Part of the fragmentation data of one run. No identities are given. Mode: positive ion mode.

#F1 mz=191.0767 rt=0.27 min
- high (over 25%): 122.9225,191.0750
- mid (5 to 25%): 106.9481,120.0644,134.0145,147.0119,164.0227,167.0246,173.0327,174.0138,180.9969,189.1346

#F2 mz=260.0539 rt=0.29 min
- high (over 25%): 260.0552
- low (up to 5%): 76.0344,84.0430,104.1075,131.0160,132.1070,136.0365,144.1022,148.0060,149.0753,154.0651,157.1120,169.0546,170.0425,185.0703,186.1279,191.0341,191.0798,214.0061,216.0350,216.9821,229.1374,232.0090,240.0296,242.1134,244.0904,246.0861,258.0897

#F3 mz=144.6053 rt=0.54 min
- high (over 25%): 84.9587,85.0244,86.0928,97.0285,103.8923,125.0109,134.9990
- mid (5 to 25%): 98.9738,103.0487,116.0536,116.9833,118.0654,125.9821

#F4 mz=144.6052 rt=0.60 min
- high (over 25%): 81.0309,84.9571,86.0940,111.0445,125.9866
- mid (5 to 25%): 99.0424,100.9618,101.9992,103.0479,112.0870,113.0649,118.0667,119.0480

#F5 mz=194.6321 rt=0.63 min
- high (over 25%): 84.0796,86.0949,130.0838,147.1142,173.9832,186.1182
- mid (5 to 25%): 81.0679,84.0418,85.0637,87.0959,101.1085,120.0768,126.0804,130.1025,131.1129,133.0813,150.9679,153.9779,155.9733,166.9815,170.1163,170.9604,173.9401,175.1229,177.0109,177.1221,184.0867,184.1272

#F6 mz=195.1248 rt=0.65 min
- high (over 25%): 84.0405,86.0951,129.1007,130.0845,130.9614,147.1145,150.9669,155.9736,158.9962,173.9836,186.1191,195.1220
- mid (5 to 25%): 83.0588,84.0805,85.9199,92.8783,101.0681,112.0775,114.9676,141.0684,153.9793,157.0898,159.0838,164.1071,166.9627,170.9727,171.9894,173.9605

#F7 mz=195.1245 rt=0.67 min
- high (over 25%): 84.0789,86.0942,130.0841,147.1130,155.9739,173.9864,195.1217
- mid (5 to 25%): 83.0595,84.0330,87.0946,101.1009,102.0957,125.0220,125.9930,129.0993,130.9607,132.9593,133.0490,141.0579,144.0257,147.0856,148.1189,153.9795,172.9495,186.1179,188.1167,189.0729,192.1278

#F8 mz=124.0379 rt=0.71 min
- high (over 25%): 124.0383
- mid (5 to 25%): 83.0194,84.9601

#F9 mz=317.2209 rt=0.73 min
- high (over 25%): 84.0764,86.0935,118.0908,126.0908,129.1017,130.0614,130.0867,133.0626,140.0314,143.1125,147.1133,158.0958,174.1163,181.0581,181.0822,185.0542,187.1424,198.0929,199.1483,200.1111,201.0999,202.0820,218.0351,230.1162,253.1247,260.2552,302.1143,315.6861

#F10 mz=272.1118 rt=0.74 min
- high (over 25%): 272.1148
- mid (5 to 25%): 84.0790,102.0555,116.0673,155.0800,191.9722,258.1571
- low (up to 5%): 110.0644,112.0537,123.1141,127.0909,145.9660,151.0557,152.1054,163.1499,169.0956,186.9683,213.0742,221.0089,227.0961,228.9455,232.0292,236.1024,246.1308,247.9627,249.1610,250.0282,253.1027

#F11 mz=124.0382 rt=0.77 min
- high (over 25%): 124.0395
- mid (5 to 25%): 84.9598,120.9834
- low (up to 5%): 104.9678

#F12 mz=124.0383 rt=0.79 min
- high (over 25%): 124.0375
- mid (5 to 25%): 83.0561

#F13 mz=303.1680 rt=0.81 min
- high (over 25%): 116.0692,118.0642,187.0681,187.1045,188.0713,205.0974,285.2771,303.1669
- mid (5 to 25%): 84.0801,87.0199,114.0638,129.0532,129.0996,133.0619,143.1159,146.0636,150.9724,156.0982,158.0879,186.0928,186.1230,200.1348,214.9315,220.1492,257.2426,280.1907,285.2289,286.1305

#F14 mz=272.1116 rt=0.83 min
- high (over 25%): 272.1141
- mid (5 to 25%): 84.0805,86.0316,110.0724,113.0905,115.9409,126.0661,131.0833,133.0434,140.0729,147.1139,154.0999,158.1142,184.9926,189.0040,190.0063,193.0185,199.0063,207.0984,211.0992,214.1075,214.9127,215.0114,236.0477,253.1132,253.2063,254.1645,260.1616

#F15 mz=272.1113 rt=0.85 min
- high (over 25%): 272.1136
- mid (5 to 25%): 102.0229,116.0350,116.0726,127.0887,132.9562,137.0359,156.0828,158.1000,173.1349,187.0740,193.0458,212.9648,221.0331,230.1391,233.0090,234.0136,249.0332,263.1001
- low (up to 5%): 114.0678,171.0005,176.9489,183.0312,187.1059,211.1046,232.9676,248.1635,260.0420

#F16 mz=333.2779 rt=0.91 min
- high (over 25%): 86.0951,95.0822,173.1306,316.1459,331.2115,331.2635,333.2815
- mid (5 to 25%): 104.0524,119.0945,129.0691,129.1010,132.1019,147.1110,170.0633,171.0774,175.1526,182.1152,201.1315,205.1227,217.0836,217.1075,221.1016,221.1207,227.1452,229.1232,233.1372,235.2219,279.0009

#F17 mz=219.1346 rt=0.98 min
- high (over 25%): 132.1018,173.1306,219.1361
- mid (5 to 25%): 85.0257,86.0934,130.9996,174.1303,201.1204
- low (up to 5%): 97.0881,98.9756,102.0693,116.9877,131.0188,132.9209,144.1034,148.0973,149.0136,155.0590,155.1198,159.0735,173.1035,174.0611,175.1205,194.9472,195.0177,200.0368,203.0935,205.0581

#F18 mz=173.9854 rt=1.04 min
- high (over 25%): 86.0917,173.9865
- mid (5 to 25%): 76.0588,116.0695,130.0691,130.0942,133.9551,142.9486,143.1124,147.1128,149.9628,152.9729,155.0626,155.9785,156.9780

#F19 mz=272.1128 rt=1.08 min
- high (over 25%): 272.1118
- mid (5 to 25%): 84.0414,159.0266,166.0828,171.1546,173.0918,184.0884,186.0200,188.9926,199.1466,204.0394,218.9940,223.1999,243.2332,246.9647
- low (up to 5%): 111.9680,126.0630,129.0487,157.9996,167.1410,199.0047,213.1830,235.1239,254.1203,254.9386,270.0094,270.1776

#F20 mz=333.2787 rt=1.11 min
- high (over 25%): 166.0878,205.1223,272.1060,331.2619,333.2759
- mid (5 to 25%): 86.0995,117.0675,120.0849,171.0791,185.1313,187.0648,189.0808,200.1335,201.1229,217.0819,225.0708,227.0083,229.1168,239.2377,246.0905,253.1651,260.0959,263.2013,269.1460,287.2385,299.1136,299.1612,316.1559

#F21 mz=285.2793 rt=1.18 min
- high (over 25%): 152.0578,257.2500,275.2577,285.2802
- mid (5 to 25%): 86.0964,107.9942,111.0747,112.0869,115.0729,125.0370,135.0316,136.0744,153.0430,153.0594,153.1287,158.0105,170.0953,185.1198,201.1894,205.0843,205.1843,238.2246,248.2477,254.1508,258.2450,260.1201,265.2657,266.1672

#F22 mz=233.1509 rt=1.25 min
- high (over 25%): 233.1517
- mid (5 to 25%): 86.0922,98.9734,113.0339,119.0795,132.0996,132.9579,140.0881,142.1219,142.9972,153.0377,156.1012,187.1402,192.0365,197.0962,198.0820,209.0293,214.1319,215.0942,215.1243,217.0812
- low (up to 5%): 134.9850,158.0060,162.9716,192.9744

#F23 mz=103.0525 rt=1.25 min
- high (over 25%): 84.9585,103.0521
- mid (5 to 25%): 77.0371

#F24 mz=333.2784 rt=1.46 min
- high (over 25%): 147.0752,175.1076,217.0841,232.1128,281.1505,298.1626,316.1545,331.2267,331.2568,333.2787
- mid (5 to 25%): 79.0520,86.0919,121.1051,132.0456,134.1073,147.0506,149.0288,180.1400,185.1281,203.1486,243.0834,244.0854,254.1523,259.2339,260.1090,286.8610,299.1505,331.1944

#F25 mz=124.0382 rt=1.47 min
- high (over 25%): 124.0389
- mid (5 to 25%): 84.9571,112.0309

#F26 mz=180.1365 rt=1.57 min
- high (over 25%): 86.0945,129.1030,147.1106,180.1362
- mid (5 to 25%): 84.0774,87.0992,91.0426,98.9761,110.0679,115.0482,117.0572,120.0623,130.0897,131.0870,139.9601,140.9766,152.0066,156.1071,160.0986,163.0983,165.0630,168.0469,172.1046,178.0614
- low (up to 5%): 157.9705,158.0933,167.0894

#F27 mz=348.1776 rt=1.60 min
- high (over 25%): 86.0951,104.0528,129.1009,173.1278,186.1110,189.0902,199.1419,200.1422,201.1211,203.1070,217.0813,219.1288,228.0998,229.1236,247.1346,295.1671,313.1791,329.1805,330.1609,330.1967,346.2099,348.1815
- mid (5 to 25%): 102.0520,158.0854,185.0896,231.0973,232.1045,267.1264

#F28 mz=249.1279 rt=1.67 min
- high (over 25%): 249.1299
- mid (5 to 25%): 84.0427,84.0785,86.0938,102.0538,104.0530,108.9947,123.1152,126.0779,132.0965,136.0789,144.0663,147.1118,150.0587,165.0073,167.1228,173.1370,183.1143,184.1183,201.1273,207.0874,209.0990,213.0900,227.1074,232.1005,239.0827,239.1449,241.1462

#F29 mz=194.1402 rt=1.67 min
- high (over 25%): 86.0950,135.0418,175.1199,194.1402
- mid (5 to 25%): 84.0416,84.0768,87.1002,112.0883,114.0962,116.0698,123.1148,126.0946,130.0921,132.9597,135.1109,137.0484,138.0630,148.0772,148.9692,157.1166,158.0932,162.1125,164.9849,170.9746,171.9902,174.9725,176.0254,187.0995

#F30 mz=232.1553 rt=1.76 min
- high (over 25%): 86.0948,232.1572
- mid (5 to 25%): 85.0270,118.0853,147.1097,173.0827,185.1653
- low (up to 5%): 84.0795,87.0977,99.0529,120.0818,129.1026,130.0902,144.1012,156.0842,196.1328,205.1445,213.1592,215.1428,222.1300,223.1095

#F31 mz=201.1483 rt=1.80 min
- high (over 25%): 86.0949,201.1479
- mid (5 to 25%): 87.0947,110.0704,113.0635,114.0983,120.0766,138.0891,156.1036,175.1162,190.0512,194.1137
- low (up to 5%): 121.0800,130.0998,132.1000,137.1094,139.0442,140.1456,141.0509,141.0852,159.1203,166.0176,173.1293,177.1244,178.1108,191.1218,192.1186,194.7897

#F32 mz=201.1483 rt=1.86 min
- high (over 25%): 86.0948,175.1196
- mid (5 to 25%): 137.1005,157.1353,162.1607,175.0703,176.1236,182.0334,188.0747,191.1034,194.0500
- low (up to 5%): 84.0796,86.0506,98.9797,101.0706,112.0712,114.1015,116.0684,122.0946,128.0195,132.9987,146.0605,153.1052,156.0907,158.0968,168.1171,185.1313,193.1123

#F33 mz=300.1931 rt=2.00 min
- high (over 25%): 84.0786,86.0943,116.0688,120.0814,136.0624,147.1158,189.1257,229.1552,298.1610,300.1948
- mid (5 to 25%): 110.0704,111.0457,130.0625,141.1022,159.0794,168.1105,169.0953,170.1041,187.1097,213.1626,222.1049,227.1740,230.1246,230.1568,250.1618,290.1412,294.1287,298.6915

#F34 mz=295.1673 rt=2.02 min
- high (over 25%): 86.0949,166.0870,182.0824,295.1681
- mid (5 to 25%): 88.0376,120.0798,123.0443,129.1020,132.0104,136.0731,165.0498,175.1171,176.1156,177.1022,208.0617,223.1057,231.1107,276.1527,277.1150,278.1070
- low (up to 5%): 84.0781,101.0693,167.0894,215.1399,223.0807,237.1182,256.1472,285.1130

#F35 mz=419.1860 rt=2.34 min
- high (over 25%): 276.1974,321.2184,339.2289
- mid (5 to 25%): 258.1866,275.2113,340.2318,383.1656,419.1853
- low (up to 5%): 84.0792,86.0951,116.0702,120.0811,130.0516,130.0866,157.0763,187.0693,210.1497,215.1415,231.1751,274.1567,277.1969,286.1441,302.1456,303.2075,335.1934,341.2323,365.1561,417.2141

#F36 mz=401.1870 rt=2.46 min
- high (over 25%): 86.0949,116.0691,143.1162,159.0605,171.1148,173.1317,187.0551,286.1274,401.1861
- mid (5 to 25%): 117.0712,146.0588,187.1079,187.1459,203.1409,215.1395,219.1389,227.1056,229.1232,229.1550,233.1511,268.1653,284.1981,311.1666,361.1647,385.2409,398.7041,399.2014,399.2628

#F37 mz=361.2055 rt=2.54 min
- high (over 25%): 86.0947,116.0699,120.0794,200.1433,221.1290,228.1332,249.1227,361.2046
- mid (5 to 25%): 101.0693,136.0746,141.1019,158.0955,175.1189,176.1114,177.1044,201.1048,205.1012,222.1293,229.1545,232.1423,247.1447,310.6902,311.6912,328.1971,342.2297,343.2285,352.2051,359.2315

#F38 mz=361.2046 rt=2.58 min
- high (over 25%): 120.0797,221.1297,247.1436,249.1243,361.2049
- mid (5 to 25%): 86.0951,116.0696,158.0955,175.1196,176.1072,200.1385,215.1127,222.1320,228.1363,232.1382,250.1284,263.1434,310.6797,345.2275,352.2016,359.2307
- low (up to 5%): 101.0694,121.0851,159.0961,173.0923,217.1339,311.1825,342.2284

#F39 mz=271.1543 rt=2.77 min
- high (over 25%): 84.0414,86.0563,86.0956,100.0754,112.0718,120.0813,121.0989,129.1043,141.1048,151.0890,152.1024,154.1168,158.0741,172.0569,179.0722,182.1153,198.0172,199.1822,206.0500,235.1342,239.1087,241.1257,248.1408,248.1667,254.0837,255.1540,258.0975,262.0926

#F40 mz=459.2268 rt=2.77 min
- high (over 25%): 215.1380,217.1179,459.2249
- mid (5 to 25%): 84.0421,84.0805,86.0942,120.0774,130.0512,136.0806,143.1164,169.1338,199.1123,201.1210,216.1394,217.0879,218.1243,229.1181,229.1566,233.1574,243.1331,245.1888,247.1105,328.1857,340.1727,342.2030,441.2148,457.2122,457.2745

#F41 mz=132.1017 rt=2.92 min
- high (over 25%): 86.0936,132.1000
- mid (5 to 25%): 87.1022,88.0751,111.0197,113.9645,114.9686
- low (up to 5%): 113.9280,114.0912

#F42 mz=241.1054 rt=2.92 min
- high (over 25%): 241.1046
- mid (5 to 25%): 80.0572,86.0963,87.1004,99.0256,99.0797,104.9938,116.9884,129.0737,164.1101,169.0873,171.1130,175.0585,186.1263,193.1221,195.1014,202.9164,207.9173,212.0666,217.1007,222.0693,225.0527,232.0762,237.1391
- low (up to 5%): 109.0972,157.0797,177.0881,224.1628

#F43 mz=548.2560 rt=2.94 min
- high (over 25%): 302.1549,548.2576
- mid (5 to 25%): 86.0931,104.0528,120.0785,136.0747,157.0738,159.0931,175.0849,201.1058,227.1788,235.1131,300.1370,320.1602,417.2170,474.2344,527.2654,530.2661,532.2839,545.7925,546.2770
- low (up to 5%): 89.0588,159.0559,183.1158,289.1271,314.2112,431.1738,545.2452

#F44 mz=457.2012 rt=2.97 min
- high (over 25%): 86.0954,203.0484,229.1568,457.1996
- mid (5 to 25%): 100.0198,120.0833,136.0797,166.0885,184.0780,199.1798,200.1364,213.1229,215.1430,228.1361,229.1360,235.1123,243.0786,243.1420,244.0906,341.2185,342.2131,342.2368,368.6704,377.2116,379.2094,448.9235,455.1881,455.2392

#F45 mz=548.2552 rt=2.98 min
- high (over 25%): 302.1510,548.2580
- mid (5 to 25%): 86.0951,102.0527,104.0522,116.0696,120.0791,130.0630,147.1130,175.0868,201.1075,213.1239,226.1259,229.1042,230.1005,250.0132,272.1414,300.1371,307.1937,391.2017,399.2028,417.2192,419.2227,488.2805,530.2521,545.3318,545.9446,546.2852

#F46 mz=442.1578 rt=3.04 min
- high (over 25%): 86.0948,221.1565,229.1552,442.1586
- mid (5 to 25%): 110.0685,119.0904,132.0755,142.1260,187.1069,187.1465,203.1437,204.1038,211.1463,215.1432,219.1388,303.1241,324.2303,325.2256,326.1769,360.1831,363.1877,415.2295,424.1412,424.2099,425.1343,439.2906,440.1900,440.2206

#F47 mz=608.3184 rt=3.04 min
- high (over 25%): 120.0791,136.0757,211.1453,229.1562,249.1227,259.1053,277.1177,405.1901,606.3278,608.3246
- mid (5 to 25%): 101.0691,172.0059,175.0888,183.1485,197.0859,229.1207,260.1145,267.1309,314.0984,323.1858,387.1689,495.2884,502.2599,532.5964,568.2862,599.3038,605.2523,605.2906

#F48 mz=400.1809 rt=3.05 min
- high (over 25%): 146.0265,400.1799
- mid (5 to 25%): 86.0953,100.0211,116.0691,132.0994,143.1187,171.1132,229.1331,229.1578,245.1868,271.2062,381.7186,382.1773,398.1347,398.2157,398.2553
- low (up to 5%): 120.0805,130.0845,132.0780,147.1145,160.9776,171.0759,203.0732,231.1958,264.1906,284.1534,284.2054

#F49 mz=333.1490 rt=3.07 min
- high (over 25%): 333.1494
- mid (5 to 25%): 86.0941,120.0808,143.1195,153.1289,166.0880,171.1139,212.1095,230.1240,298.1170,315.1382
- low (up to 5%): 80.0464,116.0677,129.1015,147.1160,154.1236,162.0209,169.0676,193.0292,195.0822,213.1084,241.1156,270.1007,273.1243,281.1735,315.1847,331.1535,331.2571

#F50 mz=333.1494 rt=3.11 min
- high (over 25%): 333.1495
- mid (5 to 25%): 86.0928,97.0626,116.0167,137.0945,143.1188,147.1137,162.0231,170.1013,172.1351,175.0704,185.1655,186.1003,194.1280,195.1455,203.1147,209.1060,212.1115,213.1152,230.1233,231.1402,273.1283,299.1094,301.0096,314.1432,315.1615,328.1715,331.2269

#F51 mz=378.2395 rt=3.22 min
- high (over 25%): 86.0930,116.0720,120.0095,120.0797,185.1682,213.1609,217.1375,233.1640,247.1451,261.1614,279.1694,376.1903,378.2348
- mid (5 to 25%): 99.0792,121.0744,133.0989,166.0922,186.1688,187.0957,219.1481,221.1330,233.1029,237.1500,245.1301,250.1879,280.1394,280.1943,376.1177

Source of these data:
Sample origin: Mus musculus
Mass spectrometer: maXis
Preparation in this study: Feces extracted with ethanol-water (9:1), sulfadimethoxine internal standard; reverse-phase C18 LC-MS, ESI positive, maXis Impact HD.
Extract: ethanol-water (9:1)
Strain: C57Bl/6
Time: 11 months
Antibiotics: none
Treatment: high-fat diet
Genotype: Iga knockout
Health: obese no IgA
Material: feces
Method: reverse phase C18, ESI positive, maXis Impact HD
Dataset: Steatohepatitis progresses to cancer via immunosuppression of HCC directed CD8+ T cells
